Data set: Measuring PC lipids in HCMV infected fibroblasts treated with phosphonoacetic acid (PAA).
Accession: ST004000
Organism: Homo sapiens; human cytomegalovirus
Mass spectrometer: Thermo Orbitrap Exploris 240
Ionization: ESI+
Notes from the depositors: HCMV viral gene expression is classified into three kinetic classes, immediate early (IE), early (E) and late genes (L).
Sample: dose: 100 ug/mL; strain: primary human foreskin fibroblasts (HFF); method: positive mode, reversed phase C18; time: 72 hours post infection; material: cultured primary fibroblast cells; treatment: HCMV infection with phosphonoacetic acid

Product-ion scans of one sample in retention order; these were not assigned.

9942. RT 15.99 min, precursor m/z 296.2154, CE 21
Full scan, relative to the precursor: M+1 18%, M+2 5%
strong (>30%): 207.1856 296.2155
medium (5-30%): 125.1073

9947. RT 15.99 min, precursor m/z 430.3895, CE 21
strong (>30%): 158.9641
medium (5-30%): 60.0808 64.9775 311.2935 430.3885
weak (<5%): 63.0767 67.0766 98.9841 275.9644 282.7051

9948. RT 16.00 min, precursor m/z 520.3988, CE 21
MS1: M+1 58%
strong (>30%): 93.0370 93.9008 141.1376 265.0870 279.1431

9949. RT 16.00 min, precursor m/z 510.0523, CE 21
strong (>30%): 58.0119 102.1279 246.0820 413.4377

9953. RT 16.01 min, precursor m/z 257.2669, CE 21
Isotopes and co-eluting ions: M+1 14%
strong (>30%): 257.2669
weak (<5%): 61.9546 125.1073 195.0127 196.0054 206.9042 248.0718

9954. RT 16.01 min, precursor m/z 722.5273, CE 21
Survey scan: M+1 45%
strong (>30%): 607.3889 663.4534 722.5268
medium (5-30%): 495.2667 551.3273
weak (<5%): 94.0695 129.9240 135.0835 199.0128 247.9162

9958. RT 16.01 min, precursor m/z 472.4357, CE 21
strong (>30%): 102.1276
medium (5-30%): 74.9906 124.1102 395.4043 397.8251 403.7593 461.9204

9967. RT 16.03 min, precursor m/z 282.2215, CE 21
strong (>30%): 282.2217
weak (<5%): 67.0878 239.0048 251.0721

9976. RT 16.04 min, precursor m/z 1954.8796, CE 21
strong (>30%): 240.4613 303.0771 303.1184 331.9149 340.6131 411.2328 513.8213 1014.1535 1063.3778 1779.8024

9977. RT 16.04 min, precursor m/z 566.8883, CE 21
strong (>30%): 158.9643 281.2955 282.2801 282.2990 283.2828 299.3044 311.3143 327.3366 328.3401 430.9128

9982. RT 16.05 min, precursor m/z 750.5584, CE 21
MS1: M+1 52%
strong (>30%): 88.1120 750.5579

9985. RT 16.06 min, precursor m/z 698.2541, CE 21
strong (>30%): 102.1277 221.0841 239.0945 698.2526
medium (5-30%): 81.0043 210.8186 295.1037 369.1217
